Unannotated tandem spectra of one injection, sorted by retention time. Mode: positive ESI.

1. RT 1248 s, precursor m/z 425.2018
394.4480:999
319.0484:982
381.3608:982
399.4806:964
274.1698:947
340.8194:947
398.6979:947
131.0971:930
277.2180:930
321.2477:913
167.1036:896
278.0199:896
337.6908:896
360.8488:896

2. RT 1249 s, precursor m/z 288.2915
288.2909:999
222.9058:153
247.9676:140
192.9462:131
219.1004:131
188.0734:126
161.0689:124
223.0929:120
222.0217:115
224.9266:115
226.9296:115
130.0676:113
285.0684:113
106.0885:110

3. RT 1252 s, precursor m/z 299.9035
276.9444:999
286.0362:762
296.0695:628
61.0001:618
213.9232:618
257.2438:618
238.0157:598
299.9011:577
257.9793:556
249.9172:525
260.9588:525
236.8725:505
208.0557:494
258.9098:474

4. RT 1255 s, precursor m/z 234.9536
216.9395:999
234.9512:873
198.9333:738
172.9699:522
158.9297:513
175.0479:495
184.0742:495
182.9345:477
200.9396:459
199.1617:450
204.0244:450
215.0358:450
191.0416:441
194.9402:441

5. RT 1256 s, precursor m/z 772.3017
749.7961:999
749.2965:885
539.0972:622
423.0873:381
424.0899:296
395.0487:288
758.2993:284
518.0492:275
758.7217:241
175.1454:237
772.3010:233
488.2328:229
614.2687:229
751.7964:229

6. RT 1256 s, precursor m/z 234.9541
198.9269:999
155.9227:443
191.9427:431
159.0000:393
209.9564:343
107.0457:337
194.9553:325
201.1145:287
210.0774:287
187.8852:281
216.9386:281
194.1054:275
175.0585:269
201.9418:269

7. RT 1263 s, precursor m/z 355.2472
355.2431:999
319.2225:299
230.9349:290
243.0002:280
259.0346:275
330.9051:275
306.9060:261
206.0466:246
245.9982:246
292.1027:246
210.0832:236
308.9932:236
129.1640:227
212.9295:227

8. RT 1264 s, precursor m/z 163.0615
133.9822:999
124.9782:843
148.0499:491
125.9786:459
126.9672:450
120.0428:442
127.9462:442
151.0635:426
128.0452:401
89.9496:377
106.9634:377
142.0568:352
161.1036:352
108.9577:344

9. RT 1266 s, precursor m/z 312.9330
294.9163:999
276.9090:390
247.0507:353
281.0694:331
309.2380:326
258.9008:310
202.9464:305
232.9232:294
290.8992:294
244.0369:289
205.9210:272
260.9074:267
265.0553:267
260.0632:262

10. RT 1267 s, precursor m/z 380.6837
344.4125:999
359.8823:968
353.7060:893
292.1877:863
310.8946:863
359.8408:863
328.9362:848
287.0395:832
322.6646:802
361.9605:802
181.0510:787
375.1793:787
260.0536:771
363.0359:771

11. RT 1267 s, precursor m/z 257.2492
234.9542:999
236.9461:648
257.2461:531
239.9282:476
214.9409:468
250.9393:468
117.0931:453
197.0399:437
208.9278:437
235.7383:437
149.1337:429
219.0356:429
252.9525:414
204.9308:398

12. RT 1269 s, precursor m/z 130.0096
107.9944:999
116.9283:740
110.0107:603
118.9687:258

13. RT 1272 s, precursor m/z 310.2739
310.2697:999
294.9207:558
268.9236:291
276.9064:287
237.8742:270
255.9512:253
294.9557:253
300.8831:232
291.2700:227
290.8968:223
141.0273:219
194.1605:214
258.9001:214
249.1430:201

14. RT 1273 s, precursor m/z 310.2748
310.2719:999
294.9151:395
268.9189:243
178.9108:228
269.9179:216
287.9428:216
236.9120:209
153.0229:201
212.1405:198
248.8919:190
272.8833:186
300.9003:186
290.8900:182
258.8944:171

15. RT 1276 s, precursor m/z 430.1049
365.0674:999
404.7094:626
177.0476:571
346.1238:571
221.1187:560
110.9746:538
174.0993:527
409.0101:516
177.0113:505
223.9820:505
364.9144:494
376.1702:494
395.6736:494
69.0427:483

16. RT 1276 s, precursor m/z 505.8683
500.8753:999
307.6872:580
495.2190:572
349.1833:516
373.8515:491
495.5067:491
490.1905:483
494.8738:475
503.8831:459
427.8131:451
492.8097:443
123.1131:435
386.8376:435
369.8398:411

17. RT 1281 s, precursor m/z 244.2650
244.2612:999
221.9266:517
177.8961:385
231.9318:373
77.1107:368
132.1078:344
185.9001:344
124.9826:321
152.0698:299
230.9348:287
221.1037:281
167.8964:270
182.9398:270
199.0831:270

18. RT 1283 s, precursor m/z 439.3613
187.1552:999
396.8861:717
248.1741:684
167.1061:652
191.1800:608
272.0660:597
401.9036:597
173.0694:586
337.3874:586
397.2257:576
224.0830:565
224.8876:565
401.8527:565
331.9079:554

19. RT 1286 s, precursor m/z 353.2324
353.2303:999
219.1008:202
220.1050:114
351.2186:112
128.0631:110
147.0398:110
279.2347:108
349.1046:106
351.1776:106
250.9514:102
319.1084:102
328.1059:102
311.9753:100
163.0392:96

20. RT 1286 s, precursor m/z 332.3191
332.3156:999
330.1887:298
298.1122:263
109.0302:245
252.0744:245
316.9908:237
271.0334:232
281.9232:232
240.1867:228
299.9075:228
201.0409:219
169.0450:202
261.0709:202
296.2436:202

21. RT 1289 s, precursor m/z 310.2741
310.2695:999
294.9171:283
276.9033:209
258.8925:184
297.0455:167
61.0110:159
278.9127:159
260.9106:156
185.1011:147
278.9625:141
178.1164:139
222.9174:139
270.0784:139
295.2264:136

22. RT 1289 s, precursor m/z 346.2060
346.2025:999
323.9483:227
154.1281:181
134.0305:166
145.0522:164
116.0708:152
198.1497:149
109.0636:146
300.9421:144
260.9170:141
284.8700:141
330.2035:141
198.9485:138
224.2379:138

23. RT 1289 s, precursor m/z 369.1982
261.8946:999
287.1236:982
318.8885:934
339.0664:917
178.9828:868
251.1004:868
330.8942:868
354.8945:868
177.0619:835
147.1172:819
266.9203:802
290.9141:786
349.2165:786
351.2600:786

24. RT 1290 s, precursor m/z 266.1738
266.1736:999
231.0910:423
167.0933:379
235.9367:335
230.9348:329
229.0810:318
121.0013:307
194.0974:307
110.9766:291
139.0011:291
95.9761:280
123.1284:269
227.0792:269
253.1183:252

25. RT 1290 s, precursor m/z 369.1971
369.1949:999
337.9027:689
335.8766:659
191.0444:629
318.1714:629
359.8784:599
348.8597:569
170.1564:539
267.0406:529
233.2285:519
191.0636:500
168.0511:490
221.0476:490
287.0394:470

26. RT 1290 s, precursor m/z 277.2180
234.9520:999
198.9297:343
216.9411:335
235.0790:237
156.0146:233
231.1918:222
254.9882:219
170.0215:211
215.1146:197
235.0546:197
199.9259:193
257.2545:190
269.9117:190
223.7705:186

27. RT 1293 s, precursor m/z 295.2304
277.2158:999
257.2472:732
295.2281:682
158.9323:349
270.0850:344
172.0427:333
151.1173:311
180.9547:306
140.0278:300
91.0546:295
250.9489:284
186.9213:279
230.9621:279
237.1451:279

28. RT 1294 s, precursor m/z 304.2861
304.2837:999
263.9028:213
176.1127:129
278.8098:126
208.0471:124
118.0873:121
257.9537:111
294.0537:106
137.0081:101
236.9062:101
281.9236:94
289.1493:94
290.9344:94
277.0639:92

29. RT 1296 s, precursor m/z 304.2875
304.2839:999
256.2601:103
267.9122:58
200.9677:57
169.0245:56
260.9136:53
263.9150:52
96.0911:47
221.9325:46
204.2006:45
118.0842:44
135.0409:44
271.1318:44
126.9738:43

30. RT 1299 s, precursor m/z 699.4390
387.2034:999
369.1945:759
109.1050:679
269.1125:669
331.1021:599
650.4807:579
220.0549:559
139.0361:539
696.3920:539
261.0998:509
399.2027:490
678.4155:490
159.0287:480
189.1623:480

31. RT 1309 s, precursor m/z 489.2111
446.8701:999
419.1812:605
464.8753:570
466.8602:506
480.5066:506
314.8563:429
450.8227:394
471.1614:387
465.8854:380
332.8762:366
397.0514:359
421.0723:359
448.8436:359
147.0810:352

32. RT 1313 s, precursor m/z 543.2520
507.4934:999
498.5037:473
424.0609:458
123.0401:428
395.4833:398
489.2129:398
498.9886:398
490.8728:390
300.2041:383
280.9592:368
369.2108:368
261.1643:353
310.6735:353
413.0280:346

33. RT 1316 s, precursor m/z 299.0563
299.0539:999
284.0285:668
257.2446:404
175.9808:397
254.9173:384
259.8932:370
139.1537:324
257.9346:324
50.0251:318
138.9660:318
191.9390:318
214.9572:304
238.8972:304
267.9124:298

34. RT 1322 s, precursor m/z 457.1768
451.8435:999
97.0350:416
392.1911:375
403.2055:375
440.8523:369
169.0036:355
341.0906:355
388.1563:342
135.1194:335
234.9171:335
261.0211:335
292.9016:329
374.8590:322
258.0779:309

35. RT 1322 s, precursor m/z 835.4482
835.4413:999
285.2054:342
217.1377:325
534.7955:325
817.0282:320
497.8639:314
529.7700:303
708.6837:297
101.0721:291
450.7038:291
429.7438:285
279.2412:268
170.1043:263
675.8535:263

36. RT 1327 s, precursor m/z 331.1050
109.0280:999
127.0384:648
268.0426:572
239.1185:503
258.0591:488
299.9079:458
298.9202:450
260.9491:404
168.0743:397
328.0170:389
105.0385:381
233.0646:381
271.0632:374
309.0395:374

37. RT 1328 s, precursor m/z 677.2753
479.2293:999
351.2471:751
265.0002:515
518.4656:418
159.0301:394
269.0661:375
464.2320:375
523.6414:375
461.0919:363
175.0243:345
463.2383:345
479.7289:339
449.2160:327
169.0530:315

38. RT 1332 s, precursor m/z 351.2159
351.2113:999
348.3044:331
329.8908:326
260.9137:321
326.1608:316
333.1339:296
349.2101:270
267.8472:265
162.9415:255
310.8770:255
330.0626:250
303.1855:245
210.9893:240
236.9153:235

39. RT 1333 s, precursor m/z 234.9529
234.9522:999
216.9396:858
231.9516:541
137.9292:483
192.0299:483
120.9532:458
134.1134:450
211.1078:450
200.9481:416
116.9296:408
158.0334:400
217.9360:400
193.0206:383
193.9807:383

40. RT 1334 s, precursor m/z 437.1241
437.1212:999
376.0078:229
422.0849:203
379.8589:177
396.8768:177
161.1009:173
286.2277:173
219.1708:170
362.8462:166
391.8473:166
316.8529:155
364.9102:155
370.8805:155
414.9035:155

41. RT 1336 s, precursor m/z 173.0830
138.9538:999
152.9615:819
159.0902:777
117.9305:749
134.9854:736
151.0708:736
156.9588:736
144.0812:708
116.9290:694
102.0131:680
128.9741:680
101.0311:666
124.9915:666
163.9612:666

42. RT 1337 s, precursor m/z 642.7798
642.7751:999
115.0403:578
127.0411:528
398.2134:528
307.0384:512
203.1901:504
305.0210:487
417.0795:487
489.2350:487
431.7092:471
189.1632:462
269.0530:454
512.1851:454
240.0541:446

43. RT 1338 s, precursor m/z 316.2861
316.2853:999
218.1506:685
265.0454:342
202.1255:331
305.1732:331
302.9847:326
232.9249:320
105.0793:309
162.9339:309
286.9652:292
258.0335:286
292.9360:281
299.2882:275
70.0395:264

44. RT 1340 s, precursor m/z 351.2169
351.2131:999
290.9114:255
329.8892:203
331.0679:200
346.8826:196
226.0883:193
308.9093:183
272.0464:179
325.8879:179
260.1241:176
281.0826:176
101.0132:172
297.1415:172
250.9328:165

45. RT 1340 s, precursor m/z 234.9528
234.9502:999
200.9459:667
216.9405:543
190.0807:256
187.9518:232
194.0887:232
210.0918:220
194.9486:212
198.0378:212
152.9487:200
186.9430:200
214.9192:200
101.9770:196
160.9344:196

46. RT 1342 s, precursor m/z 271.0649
208.9545:999
150.0116:691
223.9608:691
188.0350:648
247.1661:648
97.8715:615
204.8775:604
140.9163:582
169.0619:582
153.0131:560
214.9161:549
217.9417:549
234.9961:549
159.0676:538

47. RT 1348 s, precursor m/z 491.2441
177.0536:999
448.4904:776
383.1656:717
343.3723:670
244.2606:658
478.2726:658
351.3681:635
414.8915:635
419.1840:635
475.2240:599
399.1467:588
471.7574:588
474.8079:588
184.0796:576

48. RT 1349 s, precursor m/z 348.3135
348.3097:999
256.2596:280
272.8869:129
325.0877:117
321.8718:108
276.9531:104
149.1385:101
271.8955:99
312.8721:99
257.2673:97
329.8783:93
139.1465:89
134.0812:88
288.8450:88

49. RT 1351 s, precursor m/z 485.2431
464.8724:999
465.8680:728
446.8570:687
292.9057:624
157.0051:614
221.0123:583
302.9954:583
141.0654:572
198.9486:572
390.1897:572
361.0569:541
271.2370:531
398.0591:531
107.0540:510

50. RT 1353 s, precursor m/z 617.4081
500.2509:999
161.1314:917
598.1920:752
452.2345:649
245.0540:639
129.0556:618
461.9082:618
380.8484:608
500.7511:598
599.8080:598
221.1897:587
449.3587:566
600.4150:566
328.2009:556

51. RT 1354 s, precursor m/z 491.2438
464.8710:999
466.8844:952
201.0000:905
468.7557:846
98.9765:799
441.6763:776
279.0331:740
412.1254:670
107.0869:646
350.9025:646
370.8767:635
469.2367:635
398.4241:623
419.6901:623

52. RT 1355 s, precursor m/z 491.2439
464.8786:999
279.0378:858
261.0439:717
491.2372:717
262.0622:694
376.1317:694
489.2564:670
474.2450:635
201.0075:599
425.0778:599
168.0177:588
280.0335:588
311.0456:588
425.1967:588

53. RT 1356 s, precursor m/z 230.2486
230.2458:999
205.9355:253
155.9203:210
211.0328:167
219.9432:141
200.9595:136
112.9910:122
196.0139:122
208.9691:122
147.1125:117
184.1203:117
146.9509:114
222.0217:114
196.1420:107

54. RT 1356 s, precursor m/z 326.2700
285.2745:999
282.2420:575
281.2331:549
286.2827:506
187.1744:387
144.0632:375
230.2481:319
215.1469:312
215.8856:306
226.9596:287
233.0283:287
273.0909:287
304.2916:287
173.0983:281

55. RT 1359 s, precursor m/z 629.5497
326.2649:999
500.7559:970
282.2373:733
144.0616:714
179.0307:695
327.2657:685
500.2415:561
521.5132:523
325.1808:514
175.0637:504
370.1301:504
335.0301:495
466.1923:485
580.1986:485

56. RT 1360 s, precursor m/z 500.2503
483.2519:999
483.7574:638
485.7537:554
487.2265:490
500.2444:480
245.0507:396
489.2437:307
496.1573:302
257.0185:282
261.0257:272
156.0046:267
290.8936:267
219.0236:262
484.7974:262

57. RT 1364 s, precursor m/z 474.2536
474.2510:999
419.2049:932
109.1052:643
439.2131:500
261.1164:490
432.2098:490
426.2021:471
325.9851:451
357.0507:451
446.8595:451
172.1106:442
292.0621:442
96.0912:432
442.9103:432

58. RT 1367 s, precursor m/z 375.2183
354.8874:999
375.2135:926
332.1036:335
290.1919:330
337.8795:314
282.8995:293
359.8745:288
220.9115:277
331.8789:277
200.9706:261
360.1916:241
235.9153:235
314.2068:230
258.1869:220

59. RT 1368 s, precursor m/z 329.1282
329.1274:999
136.9290:377
218.9944:226
225.1623:218
190.0233:211
277.0228:204
295.1975:200
267.1790:196
285.2818:189
135.0480:181
260.9171:181
304.2881:181
193.0207:174
74.9017:166

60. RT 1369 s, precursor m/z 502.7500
493.2388:999
467.0726:848
493.7343:787
500.2524:757
500.7563:681
484.2331:636
411.0831:628
457.2946:538
177.1633:500
463.4998:462
471.1272:454
107.0849:447
245.0572:439
456.1979:431

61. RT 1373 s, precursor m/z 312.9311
294.9157:999
276.9077:975
312.9275:807
155.0821:440
162.9671:431
270.9129:431
290.8977:431
294.9483:416
308.9166:400
310.2710:400
310.9121:400
246.9415:384
260.9173:384
311.2246:384

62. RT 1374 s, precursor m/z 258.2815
258.2795:999
256.3000:698
252.9464:366
234.9462:308
162.0289:233
211.2350:226
217.1000:219
256.1266:219
216.9476:209
232.0334:209
198.9357:188
170.9409:181
178.0289:178
231.9365:171

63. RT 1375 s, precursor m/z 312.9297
294.9171:999
269.9166:434
156.9227:303
301.9113:303
258.9103:298
293.8901:293
241.0818:282
297.9185:282
93.0698:277
177.1013:261
300.9362:256
268.9161:251
258.8991:246
282.8796:241

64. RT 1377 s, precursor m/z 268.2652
268.2645:999
117.0286:717
185.1256:681
174.8969:623
180.9467:623
226.8933:623
253.2193:611
174.9902:588
76.0630:576
190.9511:576
261.1292:576
251.1347:540
130.0630:529
131.0504:529

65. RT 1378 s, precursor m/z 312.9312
294.9197:999
271.0861:423
186.1037:344
290.8870:344
211.1454:304
254.0459:304
292.2727:304
222.8581:291
234.9571:291
273.9163:284
296.9017:284
302.9017:284
192.0905:278
243.1118:278

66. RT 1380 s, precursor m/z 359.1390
359.1371:999
329.8857:417
297.8964:359
290.8972:296
334.8970:296
295.0505:267
330.8799:267
288.0884:252
357.2159:252
229.9356:247
309.8960:247
317.9162:238
357.1182:238
269.9249:218

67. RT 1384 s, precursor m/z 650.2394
572.2545:999
554.2354:345
573.2625:252
430.8504:234
522.2180:208
566.7440:204
509.7756:200
554.4390:197
583.2501:189
467.2197:178
511.9470:178
535.1738:178
449.0468:175
308.8955:167

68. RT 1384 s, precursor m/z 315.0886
315.0874:999
258.8929:920
312.9294:772
294.9208:692
218.1534:554
232.9342:544
272.0827:514
203.0995:475
248.9332:475
299.9218:475
197.8420:465
227.9945:465
247.0226:465
308.8990:465

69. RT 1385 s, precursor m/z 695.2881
359.1339:999
522.2498:293
628.7573:238
626.1865:234
468.8289:226
584.3699:226
615.2502:226
360.2296:213
615.9559:205
360.1473:201
542.9131:196
447.2321:192
620.2084:192
612.6974:180

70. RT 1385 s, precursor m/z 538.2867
148.0047:999
184.0727:816
538.2874:614
500.2465:605
520.2609:568
215.1410:550
514.1905:541
338.1589:532
455.9558:522
498.4932:495
420.9583:477
208.1189:449
451.4820:449
125.0027:440

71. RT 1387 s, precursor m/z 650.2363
572.2509:999
554.2382:698
573.2553:344
525.0129:333
608.3928:322
328.1976:285
369.1978:275
307.8410:270
282.0075:259
177.0519:254
537.2607:254
564.7197:254
145.0285:238
272.0698:227

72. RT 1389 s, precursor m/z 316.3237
316.3192:999
251.1427:422
248.1403:415
223.9288:344
302.9958:344
257.0638:331
272.8842:331
180.9470:324
314.1335:324
183.1045:318
275.0900:285
184.8553:260
226.2542:260
296.9133:260

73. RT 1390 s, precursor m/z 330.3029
330.3008:999
182.0564:258
212.9299:157
292.0002:142
297.2520:137
304.9065:137
246.2235:135
270.9197:133
278.9433:133
163.0410:125
191.1439:120
197.0598:118
297.6808:118
197.0933:113

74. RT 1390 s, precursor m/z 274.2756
234.9517:999
274.2740:915
252.9629:381
216.9422:334
198.9300:317
253.1121:216
257.9682:216
76.9922:196
143.0926:196
174.9984:196
269.9254:196
203.8006:189
198.9630:182
256.2736:182

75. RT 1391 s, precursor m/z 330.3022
330.2994:999
169.0844:254
207.1934:175
194.9018:172
281.7271:172
244.1554:166
153.0529:161
182.0536:161
294.9327:161
198.0913:158
320.8634:158
316.2132:155
109.1012:146
231.1106:146

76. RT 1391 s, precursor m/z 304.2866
304.2855:999
302.2672:543
256.2653:245
116.0720:239
302.3119:188
260.9175:186
102.0535:177
269.9229:151
292.2358:131
285.9189:127
243.0378:120
117.0717:118
284.0923:118
265.1205:116

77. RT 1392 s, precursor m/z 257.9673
216.9413:999
194.9018:837
234.9421:765
252.9411:711
214.9167:693
234.9318:666
197.0535:648
158.9259:603
244.1429:567
224.0687:558
188.0218:486
256.0793:468
232.9241:450
239.9378:450

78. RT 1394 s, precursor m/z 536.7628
518.3271:999
519.3340:791
184.0725:659
519.2642:652
378.6670:451
350.2179:402
185.0799:395
104.1093:381
172.0796:381
519.8082:381
425.1194:368
212.9183:354
137.9762:347
521.2695:347

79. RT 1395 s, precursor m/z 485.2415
464.8667:999
446.8602:741
428.8518:693
465.8775:693
419.1819:612
383.1583:548
374.4253:540
133.9848:516
148.0550:500
211.1516:475
436.5007:467
460.1964:459
355.8345:435
450.4775:435

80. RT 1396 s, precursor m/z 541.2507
498.4945:999
507.5005:698
333.1819:478
149.0052:427
465.8758:390
510.1044:377
528.7777:377
96.0874:371
480.4597:371
446.8723:364
526.4453:358
388.8947:352
519.0032:352
521.7872:346

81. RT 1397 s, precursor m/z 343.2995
240.2312:999
241.2359:405
183.1771:374
301.2154:243
284.9076:188
98.9799:166
122.0364:166
194.9685:160
252.9286:154
214.9100:148
341.3857:148
270.2359:143
312.1063:140
330.3850:137

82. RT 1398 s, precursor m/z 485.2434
428.8533:999
289.0417:894
401.1665:732
476.2231:697
404.2248:640
468.2526:591
386.9008:563
424.1867:514
185.0339:464
292.9129:436
161.8217:408
353.1047:408
364.1631:408
374.1829:408

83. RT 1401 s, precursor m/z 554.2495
554.2453:999
536.2344:178
485.2466:148
518.2191:96
534.2636:94
405.0700:87
495.2061:87
173.1325:85
527.5087:85
350.9735:83
537.2426:83
380.3870:75
386.9006:75
536.3068:75

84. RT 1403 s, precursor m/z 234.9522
234.9517:999
198.9316:664
163.1146:370
180.0625:370
158.9351:323
221.9272:317
158.0938:311
165.0560:282
217.1151:282
175.0115:276
186.9353:276
173.1509:270
192.0909:270
193.9617:264

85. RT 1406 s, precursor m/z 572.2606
554.2391:999
570.2274:537
423.3820:495
474.7218:421
212.0599:413
458.5292:413
278.0335:388
461.1394:388
570.3107:388
184.0637:380
378.9763:380
556.2440:371
528.7794:363
556.2909:363

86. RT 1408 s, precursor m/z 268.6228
194.0639:999
89.8836:890
249.1498:862
233.9340:794
264.9386:739
230.9333:725
253.0928:725
237.1085:698
246.8664:684
262.9290:671
234.1470:657
174.9876:602
195.0544:602
222.0395:588

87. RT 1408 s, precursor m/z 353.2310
353.2284:999
351.2204:655
259.8357:512
308.0258:504
326.0462:495
344.0991:479
333.1669:470
300.8941:445
326.0786:428
328.0533:428
330.8837:428
323.0257:420
310.8913:403
290.8966:386

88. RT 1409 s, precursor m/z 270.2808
270.2790:999
180.9441:142
224.2381:97
243.0593:97
242.0743:95
238.9097:92
262.1234:90
190.9457:88
263.1161:86
86.9735:80
228.1988:80
259.0924:80
217.0357:78
254.0366:74

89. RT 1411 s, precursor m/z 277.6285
234.9543:999
180.9495:690
216.9452:605
136.9408:545
252.9631:526
212.9220:519
205.0033:434
267.0833:414
185.1339:394
276.0606:394
178.8528:375
202.0184:361
236.9455:361
240.1781:355

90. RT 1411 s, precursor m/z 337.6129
276.9059:999
335.1814:924
315.9939:874
315.1212:824
308.9112:812
274.1044:787
296.9036:787
310.2641:774
331.9412:749
335.1086:749
280.1835:724
324.1136:724
306.1021:712
225.9960:699

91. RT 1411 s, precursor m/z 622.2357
622.2306:999
576.2277:698
558.2202:569
594.2336:537
543.0204:338
586.6807:328
465.0259:290
337.9143:279
372.8758:274
209.0355:269
553.6625:269
596.2339:269
527.1069:263
597.2493:263

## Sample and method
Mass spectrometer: maXis
Study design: Mass spectrometry of mouse samples from a maternal immune stimulation model of autism. Samples cover feces, intestine, cecum, brain and serum, plus plant feed and control runs.
Material: plant feed
Dose: 8 mg per 100 uL
Run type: medium control
Dataset: Autism MIA mouse model 20140808
Accession: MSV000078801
